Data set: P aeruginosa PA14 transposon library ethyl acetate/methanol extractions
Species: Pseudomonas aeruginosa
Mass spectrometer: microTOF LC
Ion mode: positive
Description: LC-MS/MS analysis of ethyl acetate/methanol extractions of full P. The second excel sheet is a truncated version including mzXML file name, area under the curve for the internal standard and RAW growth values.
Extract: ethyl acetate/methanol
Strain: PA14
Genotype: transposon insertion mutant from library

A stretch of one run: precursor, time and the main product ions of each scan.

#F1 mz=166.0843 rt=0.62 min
74.019   4%; 77.036   7%; 78.039   5%; 79.053   6%; 91.054   15%; 92.052   7%; 93.070   13%; 95.048   8%; 96.045   5%; 103.053   91%; 104.057   14%; 105.042   14%; 118.063   5%; 119.076   8%; 120.078   100%; 121.085   21%; 121.994   7%; 122.065   5%

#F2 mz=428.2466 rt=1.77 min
112.114   4%; 115.083   4%; 130.047   4%; 144.082   4%; 147.074   30%; 157.130   13%; 176.089   3%; 198.121   6%; 199.085   4%; 217.112   6%; 227.094   3%; 228.095   3%; 244.128   100%; 246.119   4%; 314.168   7%; 344.160   3%; 346.944   4%; 358.234   3%

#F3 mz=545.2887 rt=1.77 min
119.080   18%; 147.074   10%; 155.082   9%; 171.117   8%; 178.051   8%; 195.074   15%; 202.125   14%; 203.102   24%; 215.139   98%; 216.140   14%; 230.113   100%; 231.117   13%; 241.079   17%; 285.161   9%; 298.175   22%; 314.135   9%; 316.185   14%; 331.158   36%

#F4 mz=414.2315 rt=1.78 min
70.062   14%; 86.091   9%; 116.074   9%; 130.049   20%; 139.047   7%; 142.047   7%; 143.125   9%; 144.113   7%; 147.079   25%; 170.054   7%; 203.098   9%; 213.121   31%; 215.125   7%; 244.128   100%; 246.138   7%; 249.132   7%; 268.113   7%; 285.094   8%

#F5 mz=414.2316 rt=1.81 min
72.082   16%; 86.098   8%; 116.067   9%; 141.061   8%; 143.115   24%; 144.121   8%; 147.073   48%; 148.081   11%; 154.090   7%; 171.144   15%; 185.089   9%; 199.112   10%; 213.122   73%; 217.126   8%; 227.109   9%; 231.992   7%; 244.130   100%; 245.131   16%

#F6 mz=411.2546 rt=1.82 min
70.066   22%; 71.068   7%; 74.054   6%; 84.081   6%; 86.064   6%; 116.067   9%; 129.071   6%; 147.074   20%; 171.137   7%; 195.104   6%; 198.118   6%; 213.124   100%; 214.132   22%; 215.144   10%; 244.130   60%; 248.087   8%; 306.155   6%; 342.047   6%

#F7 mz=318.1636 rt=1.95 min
84.079   12%; 120.082   16%; 125.069   11%; 129.097   12%; 130.066   11%; 147.109   11%; 151.968   12%; 153.102   22%; 173.121   15%; 181.099   22%; 199.121   9%; 227.118   38%; 228.118   12%; 244.166   34%; 255.110   14%; 300.172   100%; 301.164   12%; 302.175   11%

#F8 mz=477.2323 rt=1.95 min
70.063   10%; 74.060   8%; 150.052   16%; 151.060   50%; 157.095   30%; 168.064   24%; 169.090   7%; 181.097   8%; 185.090   10%; 214.055   41%; 217.112   12%; 229.155   100%; 230.152   9%; 237.111   6%; 249.090   15%; 294.184   7%; 341.340   6%; 378.129   9%

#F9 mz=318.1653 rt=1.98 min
70.063   13%; 84.078   16%; 120.080   20%; 125.068   18%; 129.101   12%; 147.112   24%; 153.101   35%; 181.100   16%; 199.113   15%; 204.117   8%; 217.132   9%; 226.152   9%; 227.118   67%; 244.165   41%; 245.166   13%; 255.112   28%; 300.170   100%; 301.173   21%

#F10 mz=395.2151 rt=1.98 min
70.063   34%; 110.069   74%; 155.092   97%; 167.124   17%; 208.101   18%; 217.116   100%; 218.118   19%; 221.101   22%; 235.123   14%; 249.096   53%; 252.149   17%; 266.126   95%; 267.128   30%; 306.199   14%; 314.178   17%; 328.147   18%; 345.163   24%; 363.177   27%

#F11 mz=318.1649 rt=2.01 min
70.062   13%; 84.081   19%; 120.080   30%; 125.072   22%; 126.075   9%; 130.083   12%; 135.091   10%; 147.109   11%; 153.102   18%; 156.074   11%; 185.094   13%; 203.116   9%; 226.153   13%; 227.119   53%; 244.164   19%; 255.109   25%; 300.170   100%; 301.171   24%

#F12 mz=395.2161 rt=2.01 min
70.064   17%; 84.040   9%; 110.072   51%; 155.093   50%; 176.076   10%; 207.125   8%; 209.096   10%; 217.117   32%; 221.109   13%; 248.117   10%; 249.097   25%; 266.126   100%; 267.125   12%; 314.166   9%; 328.142   11%; 334.190   9%; 339.204   14%; 345.188   7%

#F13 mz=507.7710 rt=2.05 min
110.070   17%; 155.090   15%; 181.096   14%; 191.083   19%; 213.123   11%; 217.119   100%; 237.116   11%; 266.127   34%; 296.157   14%; 314.172   73%; 315.174   13%; 345.168   26%; 346.155   24%; 363.178   27%; 446.214   16%; 473.224   15%; 474.214   38%; 491.236   12%

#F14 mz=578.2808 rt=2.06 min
120.079   40%; 130.050   19%; 175.102   23%; 183.143   26%; 217.129   100%; 226.115   35%; 229.153   20%; 234.107   24%; 244.130   32%; 245.129   35%; 246.137   23%; 251.149   20%; 314.658   38%; 323.174   22%; 331.164   79%; 342.179   26%; 428.214   86%; 429.222   44%

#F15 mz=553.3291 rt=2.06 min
130.051   4%; 165.055   4%; 169.132   4%; 180.099   4%; 183.150   23%; 184.100   4%; 197.130   4%; 199.114   4%; 211.143   42%; 212.110   9%; 215.145   5%; 220.148   4%; 227.102   6%; 244.130   100%; 245.130   10%; 301.688   4%; 310.147   5%; 343.202   4%

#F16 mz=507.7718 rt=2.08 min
70.063   21%; 110.071   49%; 155.092   19%; 191.082   16%; 213.123   22%; 217.119   100%; 235.118   17%; 237.117   15%; 246.121   12%; 266.125   43%; 314.174   53%; 328.691   12%; 345.167   18%; 346.155   14%; 363.172   47%; 446.216   12%; 473.227   12%; 474.211   31%

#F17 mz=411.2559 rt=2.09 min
72.077   11%; 86.092   9%; 110.072   23%; 116.074   11%; 151.098   9%; 171.154   11%; 203.103   10%; 213.121   100%; 215.141   17%; 255.827   18%; 288.094   16%; 290.066   10%; 299.131   17%; 302.153   10%; 305.141   10%; 321.043   10%; 324.191   12%; 357.653   14%

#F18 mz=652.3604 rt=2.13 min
70.062   8%; 116.070   12%; 209.093   11%; 217.114   17%; 226.119   15%; 229.163   9%; 292.122   8%; 294.189   11%; 314.170   100%; 315.174   21%; 322.178   15%; 339.201   22%; 341.182   8%; 344.137   8%; 404.131   7%; 427.255   9%; 436.259   11%; 634.361   15%

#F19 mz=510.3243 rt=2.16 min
116.071   9%; 171.147   17%; 172.149   6%; 173.085   4%; 181.102   5%; 191.080   7%; 197.210   4%; 199.146   34%; 200.146   7%; 207.121   5%; 213.123   100%; 214.127   11%; 217.116   9%; 218.118   5%; 244.127   5%; 302.153   6%; 328.193   5%; 337.695   5%

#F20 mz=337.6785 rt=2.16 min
70.063   30%; 72.081   15%; 119.048   18%; 130.049   15%; 131.048   14%; 136.070   12%; 143.116   39%; 144.123   10%; 147.076   55%; 205.074   9%; 227.105   25%; 233.127   57%; 234.126   10%; 244.130   100%; 245.134   25%; 261.126   23%; 264.139   14%; 290.164   9%

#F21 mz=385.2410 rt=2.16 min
70.064   10%; 127.086   37%; 155.081   51%; 156.090   6%; 166.061   5%; 169.143   7%; 183.150   15%; 209.092   6%; 211.141   7%; 215.140   100%; 229.152   5%; 231.128   5%; 236.185   6%; 255.137   6%; 268.165   7%; 272.158   16%; 315.142   9%; 371.183   7%

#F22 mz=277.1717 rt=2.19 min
70.063   40%; 72.080   9%; 84.043   23%; 86.095   33%; 98.060   18%; 130.048   31%; 137.071   22%; 147.072   21%; 169.134   53%; 170.136   10%; 183.149   100%; 197.131   18%; 198.127   13%; 211.142   77%; 212.143   8%; 227.105   27%; 241.150   8%; 244.134   30%

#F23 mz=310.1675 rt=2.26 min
70.064   20%; 84.080   12%; 104.050   10%; 120.080   39%; 125.069   5%; 129.105   6%; 130.083   6%; 147.113   34%; 209.131   10%; 210.126   6%; 217.132   39%; 218.134   6%; 226.156   30%; 227.149   7%; 244.166   100%; 245.129   15%; 300.170   8%; 301.172   5%

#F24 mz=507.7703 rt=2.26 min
110.069   18%; 155.097   21%; 167.119   13%; 191.083   18%; 208.108   23%; 209.092   15%; 213.124   20%; 217.119   100%; 229.157   15%; 244.165   14%; 266.125   35%; 314.175   63%; 345.170   16%; 346.153   15%; 363.180   33%; 446.202   14%; 473.220   14%; 474.213   41%

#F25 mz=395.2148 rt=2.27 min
110.072   100%; 155.093   49%; 183.070   12%; 183.141   13%; 209.129   17%; 213.121   13%; 217.114   20%; 229.153   44%; 236.117   10%; 248.122   16%; 249.096   35%; 250.103   10%; 266.125   58%; 271.789   11%; 272.149   10%; 314.168   23%; 363.176   25%; 388.198   10%

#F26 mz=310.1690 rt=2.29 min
70.063   45%; 84.086   5%; 104.053   15%; 120.082   38%; 129.103   12%; 130.085   11%; 147.113   44%; 158.092   5%; 181.098   7%; 209.128   6%; 217.134   59%; 218.136   5%; 226.156   27%; 227.140   7%; 244.167   100%; 300.172   22%; 301.173   5%; 304.897   4%

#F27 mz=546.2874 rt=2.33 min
116.073   15%; 143.117   21%; 159.091   16%; 183.148   18%; 197.129   15%; 198.122   18%; 213.078   17%; 217.119   12%; 226.120   25%; 227.173   13%; 229.152   21%; 233.127   100%; 234.136   12%; 261.121   66%; 279.133   42%; 299.114   13%; 357.216   26%; 456.288   14%

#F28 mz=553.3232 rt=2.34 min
147.077   12%; 183.148   22%; 195.074   7%; 211.147   13%; 212.106   13%; 213.091   14%; 227.109   7%; 229.156   52%; 230.115   100%; 231.119   12%; 244.126   33%; 245.114   28%; 267.131   6%; 296.202   7%; 325.186   8%; 326.189   6%; 423.214   6%; 440.245   7%

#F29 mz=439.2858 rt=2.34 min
70.062   9%; 84.081   12%; 116.067   9%; 147.113   11%; 152.055   11%; 183.148   63%; 211.146   47%; 212.148   14%; 213.121   48%; 215.141   9%; 229.155   100%; 230.157   19%; 306.144   11%; 311.161   13%; 315.697   10%; 326.208   75%; 334.148   10%; 381.172   11%

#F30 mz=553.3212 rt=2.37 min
147.077   11%; 183.145   21%; 195.073   8%; 211.144   41%; 212.102   38%; 213.123   14%; 227.108   7%; 229.155   100%; 230.122   18%; 239.141   7%; 244.129   38%; 245.113   16%; 308.156   7%; 309.147   24%; 325.186   19%; 326.175   13%; 343.192   8%; 440.251   12%

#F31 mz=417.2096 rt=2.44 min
70.062   32%; 116.071   21%; 120.085   13%; 123.031   10%; 127.086   46%; 128.084   19%; 155.079   100%; 156.090   11%; 164.082   10%; 182.080   11%; 190.087   13%; 191.038   10%; 299.125   11%; 302.153   12%; 315.142   15%; 367.153   11%; 393.705   10%; 394.186   12%

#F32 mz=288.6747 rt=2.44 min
70.065   9%; 83.055   7%; 86.092   35%; 95.061   14%; 110.071   100%; 116.072   14%; 121.032   9%; 126.033   7%; 133.048   10%; 152.079   7%; 155.063   7%; 166.055   8%; 178.133   23%; 197.049   8%; 220.147   8%; 223.158   44%; 227.105   7%; 251.151   14%

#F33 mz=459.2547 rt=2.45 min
70.065   7%; 98.063   5%; 101.063   4%; 120.080   5%; 169.133   17%; 170.134   5%; 195.108   4%; 197.131   27%; 215.145   5%; 229.153   19%; 251.146   8%; 263.140   100%; 264.144   26%; 306.144   5%; 348.185   8%; 360.192   92%; 361.190   27%; 403.670   6%

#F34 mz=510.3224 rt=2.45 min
155.093   8%; 162.055   10%; 171.145   14%; 199.140   16%; 200.139   7%; 203.116   8%; 213.123   100%; 214.126   9%; 226.155   8%; 229.157   8%; 230.161   8%; 266.123   12%; 277.111   11%; 284.126   8%; 295.136   8%; 302.153   9%; 316.134   8%; 328.174   7%

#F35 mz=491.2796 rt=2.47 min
70.064   8%; 136.075   14%; 229.154   100%; 230.159   18%; 235.144   16%; 245.130   4%; 261.126   5%; 263.140   6%

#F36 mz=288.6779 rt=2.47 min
70.065   11%; 81.069   5%; 83.055   7%; 86.097   5%; 110.071   100%; 116.070   12%; 125.104   6%; 146.102   9%; 155.064   8%; 159.066   5%; 167.149   5%; 178.132   47%; 179.133   13%; 206.132   5%; 223.154   43%; 234.136   6%; 239.074   5%; 239.143   5%

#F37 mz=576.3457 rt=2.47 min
70.062   6%; 110.072   12%; 116.071   12%; 178.134   15%; 183.148   29%; 184.146   14%; 207.133   7%; 211.143   55%; 213.118   8%; 223.153   100%; 224.157   18%; 229.151   15%; 251.149   64%; 252.157   15%; 302.138   7%; 324.225   7%; 326.208   23%; 433.288   7%

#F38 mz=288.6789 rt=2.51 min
70.063   13%; 93.040   8%; 95.063   9%; 96.069   4%; 98.061   8%; 110.070   100%; 111.074   4%; 116.071   7%; 138.062   5%; 155.091   9%; 178.132   61%; 179.133   7%; 206.126   10%; 215.060   4%; 223.155   93%; 224.163   9%; 239.123   4%; 251.150   30%

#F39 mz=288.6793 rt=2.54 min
70.064   5%; 95.060   8%; 110.071   100%; 111.076   8%; 116.069   12%; 138.065   5%; 166.058   4%; 178.132   45%; 206.130   6%; 223.155   65%; 224.162   6%; 251.152   19%; 252.155   3%

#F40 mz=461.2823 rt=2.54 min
70.062   8%; 169.133   30%; 170.129   8%; 195.116   7%; 197.128   16%; 209.129   5%; 215.138   10%; 223.151   7%; 226.114   5%; 247.124   5%; 248.107   5%; 263.140   100%; 264.140   14%; 279.120   5%; 348.189   10%; 360.195   50%; 361.198   12%; 461.283   9%

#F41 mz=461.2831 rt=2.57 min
70.064   9%; 98.061   7%; 110.072   7%; 154.081   10%; 167.079   7%; 169.137   18%; 197.129   15%; 213.109   6%; 229.149   7%; 251.137   24%; 263.140   100%; 264.144   18%; 297.078   6%; 348.195   9%; 360.190   63%; 361.197   14%; 364.226   20%; 365.212   7%

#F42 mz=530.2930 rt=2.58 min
116.070   5%; 120.079   20%; 127.086   16%; 155.081   44%; 156.082   11%; 217.133   17%; 218.143   6%; 229.155   100%; 230.161   19%; 245.128   19%; 252.128   7%; 270.150   6%; 286.179   8%; 287.186   5%; 302.146   12%; 337.222   8%; 383.233   15%; 384.227   10%

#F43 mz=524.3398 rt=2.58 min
169.133   55%; 185.161   25%; 187.103   16%; 197.128   100%; 211.150   12%; 213.158   25%; 215.140   28%; 244.159   10%; 245.134   18%; 263.137   13%; 326.199   18%; 345.119   12%; 358.159   12%; 367.166   11%; 381.284   11%; 382.156   13%; 384.115   11%; 456.196   13%

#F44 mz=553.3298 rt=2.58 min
86.092   9%; 116.070   7%; 129.093   7%; 183.146   22%; 195.110   12%; 200.146   12%; 211.148   10%; 212.101   13%; 213.125   7%; 229.153   95%; 230.158   34%; 267.133   6%; 309.144   7%; 326.209   100%; 327.211   16%; 344.195   9%; 360.189   6%; 394.148   6%

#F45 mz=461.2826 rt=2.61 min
70.062   8%; 98.061   7%; 110.072   10%; 130.072   5%; 169.133   21%; 170.138   6%; 188.080   5%; 197.128   30%; 199.130   6%; 213.118   5%; 223.146   5%; 263.141   100%; 264.147   17%; 278.067   5%; 339.658   4%; 360.194   48%; 361.198   14%; 364.223   8%

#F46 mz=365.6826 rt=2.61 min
70.066   24%; 110.072   9%; 120.080   10%; 122.058   9%; 129.102   21%; 134.929   8%; 147.113   32%; 148.112   9%; 167.082   100%; 168.085   10%; 181.092   14%; 206.153   9%; 217.131   33%; 242.050   9%; 244.165   83%; 245.158   16%; 279.106   9%; 293.201   9%

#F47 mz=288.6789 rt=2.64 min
86.093   11%; 95.048   5%; 110.071   100%; 116.067   8%; 120.080   4%; 124.059   4%; 138.067   6%; 151.051   5%; 178.133   43%; 179.136   8%; 181.109   5%; 183.148   10%; 202.073   5%; 206.124   8%; 223.155   49%; 224.170   5%; 234.124   6%; 251.154   20%

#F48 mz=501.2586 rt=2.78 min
120.080   13%; 136.074   15%; 155.080   33%; 183.148   34%; 204.137   13%; 213.088   26%; 217.134   16%; 230.115   100%; 231.116   11%; 233.129   18%; 245.127   9%; 252.134   10%; 261.125   15%; 269.159   9%; 301.186   8%; 329.184   7%; 337.223   27%; 338.226   9%

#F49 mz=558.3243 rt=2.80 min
126.054   17%; 169.100   10%; 195.014   10%; 199.142   17%; 217.099   9%; 228.138   9%; 229.153   16%; 231.119   11%; 245.117   11%; 254.116   10%; 263.141   100%; 360.191   74%; 361.207   21%; 363.158   11%; 383.689   16%; 394.692   9%; 414.798   10%; 512.277   10%

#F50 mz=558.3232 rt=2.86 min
120.080   17%; 159.098   9%; 170.137   9%; 197.129   11%; 199.103   11%; 217.133   10%; 220.260   11%; 235.157   10%; 244.146   14%; 252.141   12%; 263.138   84%; 264.145   10%; 301.128   10%; 330.093   11%; 360.190   100%; 361.203   16%; 365.235   10%; 381.694   10%

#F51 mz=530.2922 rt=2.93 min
127.085   7%; 155.080   24%; 156.082   14%; 183.148   8%; 228.134   7%; 229.156   100%; 230.152   8%; 268.169   7%; 274.151   7%; 284.140   16%; 310.059   7%; 326.651   7%; 399.218   7%; 408.177   9%; 409.698   7%; 452.173   7%; 497.326   7%; 521.289   7%

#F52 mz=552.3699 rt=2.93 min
86.097   8%; 171.863   6%; 183.149   32%; 211.143   70%; 213.120   6%; 217.133   7%; 227.143   5%; 229.155   100%; 230.118   31%; 231.099   5%; 331.136   5%; 337.226   6%; 342.233   12%; 398.194   5%; 414.681   9%; 425.708   5%; 439.295   10%; 451.496   5%

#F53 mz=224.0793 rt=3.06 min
128.052   5%; 129.049   6%; 130.036   6%; 138.957   10%; 153.042   11%; 161.957   7%; 170.063   7%; 171.057   14%; 179.060   100%; 180.064   15%; 184.081   6%; 190.994   5%; 196.084   5%; 197.077   12%; 207.053   36%; 208.052   9%; 213.074   4%; 224.080   6%

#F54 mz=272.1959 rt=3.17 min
70.067   8%; 130.065   12%; 155.072   7%; 159.066   37%; 160.073   7%; 168.074   9%; 172.072   6%; 172.130   9%; 183.070   17%; 184.076   19%; 185.085   19%; 186.075   6%; 198.088   9%; 200.066   6%; 224.108   6%; 254.145   7%; 270.192   17%; 272.199   100%

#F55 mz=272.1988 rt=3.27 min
145.048   9%; 158.063   5%; 159.071   38%; 166.993   5%; 170.082   7%; 171.062   6%; 172.073   47%; 174.977   7%; 184.074   28%; 185.083   13%; 186.097   10%; 188.080   5%; 196.075   9%; 197.081   7%; 200.094   8%; 206.977   6%; 270.188   24%; 272.202   100%

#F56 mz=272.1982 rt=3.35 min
114.093   8%; 155.064   10%; 158.063   8%; 159.067   54%; 160.070   8%; 172.073   34%; 173.077   11%; 184.074   20%; 185.083   28%; 186.092   7%; 187.085   9%; 193.149   9%; 198.034   11%; 198.097   17%; 234.952   10%; 243.181   8%; 270.185   64%; 272.202   100%

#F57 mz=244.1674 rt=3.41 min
130.060   6%; 132.042   3%; 145.082   3%; 158.059   6%; 159.067   82%; 160.074   16%; 172.074   22%; 173.076   3%; 184.073   9%; 185.076   7%; 186.083   7%; 187.093   3%; 192.069   3%; 200.111   4%; 242.156   9%; 244.170   100%

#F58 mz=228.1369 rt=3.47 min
104.957   7%; 159.068   55%; 160.081   7%; 166.080   7%; 168.079   18%; 169.075   9%; 172.075   26%; 179.061   7%; 180.066   15%; 181.057   6%; 184.073   100%; 185.078   57%; 186.082   17%; 187.099   8%; 198.079   8%; 208.046   6%; 212.090   7%; 228.139   41%

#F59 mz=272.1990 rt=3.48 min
96.070   5%; 112.074   5%; 130.064   5%; 158.055   8%; 159.068   34%; 160.070   4%; 167.017   4%; 172.073   22%; 173.085   7%; 178.068   4%; 184.076   22%; 185.077   13%; 186.084   8%; 192.066   4%; 202.109   5%; 206.171   5%; 270.184   28%; 272.200   100%

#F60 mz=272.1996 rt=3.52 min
145.044   5%; 159.066   40%; 160.070   11%; 168.079   8%; 172.077   30%; 173.081   12%; 179.047   5%; 184.074   32%; 185.086   9%; 186.088   6%; 187.099   4%; 197.138   4%; 199.098   10%; 207.050   5%; 231.138   4%; 242.162   8%; 270.184   44%; 272.201   100%

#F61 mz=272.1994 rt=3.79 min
130.067   2%; 159.066   40%; 160.071   6%; 166.081   2%; 167.075   1%; 168.080   6%; 169.083   2%; 172.074   15%; 173.077   2%; 174.084   2%; 183.061   2%; 184.073   16%; 185.079   7%; 186.087   5%; 198.089   2%; 238.148   2%; 270.185   40%; 272.201   100%

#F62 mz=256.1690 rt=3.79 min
130.064   9%; 146.059   10%; 149.028   9%; 158.063   12%; 159.068   56%; 160.073   16%; 162.051   9%; 172.074   36%; 175.057   12%; 183.064   19%; 184.074   54%; 185.090   16%; 186.058   15%; 187.089   9%; 196.080   9%; 198.089   28%; 210.093   9%; 256.166   100%

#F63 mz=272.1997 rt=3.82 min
159.066   39%; 160.069   2%; 168.078   3%; 172.076   10%; 173.082   3%; 184.073   31%; 185.081   9%; 186.089   5%; 198.093   3%; 199.094   2%; 200.105   2%; 270.184   40%; 272.201   100%

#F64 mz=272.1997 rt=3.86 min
89.014   2%; 159.067   48%; 160.072   6%; 168.075   2%; 172.075   20%; 173.078   2%; 184.076   23%; 185.081   16%; 186.086   6%; 198.087   3%; 200.112   3%; 270.185   51%; 272.202   100%

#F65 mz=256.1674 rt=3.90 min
146.055   11%; 159.066   100%; 169.083   13%; 172.079   18%; 173.077   9%; 175.060   59%; 184.072   41%; 185.083   22%; 186.090   20%; 188.072   7%; 198.088   8%; 200.103   12%; 202.082   8%; 234.943   7%; 254.127   10%; 256.167   41%

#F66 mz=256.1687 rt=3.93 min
158.058   19%; 159.068   100%; 160.073   16%; 172.073   73%; 173.077   17%; 174.051   16%; 175.057   15%; 183.113   14%; 184.082   25%; 185.088   19%; 186.057   12%; 199.094   17%; 200.120   20%; 201.077   15%; 210.094   16%; 214.126   22%; 242.178   13%; 250.098   14%

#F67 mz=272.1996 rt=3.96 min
146.061   2%; 158.059   2%; 159.067   59%; 160.074   7%; 168.080   7%; 172.074   27%; 173.082   5%; 184.075   28%; 185.082   20%; 186.087   7%; 198.091   3%; 270.184   37%; 272.201   100%

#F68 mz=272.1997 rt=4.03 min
159.067   42%; 160.069   6%; 168.081   5%; 172.075   19%; 173.083   5%; 184.074   25%; 185.082   13%; 186.091   6%; 198.095   3%; 199.094   1%; 270.186   46%; 272.201   100%

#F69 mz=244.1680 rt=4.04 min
107.024   5%; 120.045   4%; 130.065   8%; 146.055   5%; 159.066   19%; 160.081   4%; 161.042   3%; 168.082   5%; 172.074   15%; 173.078   7%; 184.074   8%; 186.092   5%; 188.110   5%; 199.094   5%; 202.091   6%; 237.048   3%; 242.159   3%; 244.169   100%

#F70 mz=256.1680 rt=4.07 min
146.063   21%; 149.090   9%; 158.063   22%; 159.067   100%; 160.069   16%; 164.923   10%; 166.063   9%; 168.080   11%; 172.077   72%; 174.080   11%; 175.057   26%; 184.074   46%; 185.080   19%; 187.067   11%; 198.094   20%; 200.066   10%; 202.083   12%; 256.170   67%

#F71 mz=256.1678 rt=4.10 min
120.045   7%; 132.079   8%; 145.052   7%; 147.066   8%; 158.055   8%; 159.068   94%; 160.073   13%; 168.078   13%; 172.074   87%; 173.160   7%; 175.065   23%; 184.072   100%; 185.083   41%; 186.050   37%; 198.086   14%; 200.129   10%; 218.071   8%; 256.169   85%

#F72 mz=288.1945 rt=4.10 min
130.101   8%; 146.058   7%; 147.066   14%; 158.061   17%; 159.066   34%; 160.073   9%; 162.055   9%; 173.080   13%; 174.051   10%; 175.061   28%; 184.075   33%; 186.052   8%; 188.068   12%; 198.088   27%; 200.100   7%; 202.094   7%; 286.184   29%; 288.196   100%

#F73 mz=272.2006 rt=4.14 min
158.058   3%; 159.067   40%; 160.070   6%; 168.080   4%; 172.075   20%; 173.080   5%; 184.075   28%; 185.082   14%; 186.086   6%; 198.090   3%; 270.186   49%; 272.203   100%

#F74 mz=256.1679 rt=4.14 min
143.074   5%; 145.056   10%; 159.068   56%; 160.073   6%; 168.076   15%; 172.075   34%; 173.077   5%; 175.060   32%; 184.074   97%; 185.082   51%; 186.082   22%; 188.089   6%; 194.098   6%; 198.097   11%; 201.086   5%; 210.097   5%; 216.090   6%; 256.169   100%
